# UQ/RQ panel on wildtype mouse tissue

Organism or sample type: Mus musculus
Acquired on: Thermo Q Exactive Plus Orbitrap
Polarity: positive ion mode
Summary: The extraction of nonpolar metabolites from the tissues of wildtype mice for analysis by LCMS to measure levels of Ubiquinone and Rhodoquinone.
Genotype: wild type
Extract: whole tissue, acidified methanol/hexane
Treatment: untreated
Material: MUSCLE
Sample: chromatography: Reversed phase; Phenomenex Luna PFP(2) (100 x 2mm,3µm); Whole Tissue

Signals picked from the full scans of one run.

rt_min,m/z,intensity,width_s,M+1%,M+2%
4.69,809.566,3.3e4,6,-,-
4.69,811.352,3.3e4,2,-,-
4.69,633.423,3.2e4,17,-,-
4.69,691.423,3.1e4,2,-,-
4.69,960.720,3.1e4,6,-,-
4.69,802.492,2.9e4,9,-,-
4.69,979.726,2.9e4,7,-,-
4.69,807.558,2.8e4,10,-,-
4.69,702.519,2.7e4,3,-,-
4.69,790.562,2.6e4,9,-,-
4.69,804.583,2.5e4,7,-,-
4.69,823.572,2.5e4,6,-,-
4.70,706.493,5.3e4,7,-,-
4.70,838.592,5.1e4,5,-,-
4.70,862.618,3.9e4,7,-,-
4.71,827.604,4.1e4,12,-,-
4.71,812.687,4.1e4,11,-,-
4.71,734.666,3.5e4,6,-,-
4.71,735.521,2.8e4,2,-,-
4.72,952.697,4.7e4,9,-,-
4.72,616.625,4.7e4,18,-,-
4.72,748.531,3.9e4,36,-,-
4.72,674.491,2.7e4,12,-,-
4.72,852.614,2.6e4,6,-,-
4.73,944.713,4.0e4,4,-,-
4.73,797.664,3.9e4,11,-,-
4.73,760.571,3.9e4,12,-,-
4.73,818.475,3.8e4,7,-,-
4.73,648.469,3.7e4,6,-,-
4.73,968.672,3.7e4,14,-,-
4.73,879.750,3.6e4,6,-,-
4.73,618.625,3.5e4,6,-,-
4.73,821.600,2.8e4,7,-,-
4.73,715.452,2.8e4,23,-,-
4.73,964.744,2.6e4,6,-,-
4.73,772.624,2.4e4,9,-,-
4.74,955.730,4.9e4,87,-,-
4.74,690.626,4.8e4,6,56,-
4.74,626.589,4.4e4,41,-,-
4.74,600.604,3.8e4,4,-,-
4.74,969.722,3.6e4,3,-,-
4.74,844.705,3.3e4,6,-,-
4.74,646.462,2.8e4,17,-,-
4.74,979.696,2.6e4,6,-,-
4.74,638.623,2.1e4,4,-,-
4.75,679.465,5.1e4,47,-,-
4.75,635.426,3.8e4,4,-,-
4.75,658.604,3.6e4,5,33,-
4.75,769.612,3.5e4,7,-,-
4.75,804.266,3.1e4,3,75,-
4.75,733.539,3.1e4,4,-,-
4.75,890.785,3.0e4,17,-,-
4.75,688.529,2.8e4,5,-,-
4.75,695.585,2.5e4,8,-,-
4.75,792.706,2.4e4,4,-,-
4.75,772.639,2.2e4,8,-,-
4.75,794.696,2.0e4,7,-,-
4.77,888.741,4.9e4,7,-,-
4.77,843.691,4.8e4,6,-,-
4.77,845.633,4.4e4,28,-,-
4.77,957.718,4.1e4,5,-,-
4.77,731.422,3.0e4,2,-,-
4.77,777.579,2.7e4,4,-,-
4.77,878.762,2.6e4,9,-,-
4.77,805.269,2.6e4,2,-,-
4.77,608.576,2.4e4,7,-,-
4.77,754.636,2.2e4,10,-,-
4.77,826.684,2.2e4,3,-,-
4.77,974.732,2.1e4,7,-,-
4.77,618.418,2.1e4,11,-,-
4.78,748.676,4.7e4,6,-,-
4.78,761.586,4.7e4,4,-,-
4.78,658.510,4.4e4,102,-,-
4.78,930.703,3.7e4,4,-,-
4.78,970.720,3.0e4,9,-,-
4.78,609.591,2.3e4,9,-,-
4.78,985.753,2.1e4,10,-,-
4.79,624.606,4.0e4,9,56,-
4.79,721.615,3.2e4,4,-,-
4.79,716.542,2.5e4,13,-,-
4.79,668.619,2.2e4,21,-,-
4.79,700.546,2.0e4,6,-,-
4.80,880.612,4.0e4,11,-,-
4.80,783.617,3.7e4,10,-,-
4.80,648.477,3.7e4,5,-,-
4.80,741.547,2.5e4,4,-,-
4.81,975.757,3.7e4,4,-,-
4.81,753.487,3.6e4,2,-,-
4.81,796.671,3.2e4,6,-,-
4.81,733.546,2.8e4,6,-,-
4.81,806.728,2.5e4,9,-,-
4.81,652.550,2.3e4,6,-,-
4.81,854.715,2.3e4,15,-,-
4.81,753.626,2.2e4,6,-,-
4.81,695.463,2.2e4,15,-,-
4.82,798.667,3.7e4,9,-,-
4.82,634.647,3.2e4,7,33,-
4.82,651.550,3.1e4,6,-,-
4.82,848.761,2.7e4,30,-,-
4.82,750.661,2.5e4,6,-,-
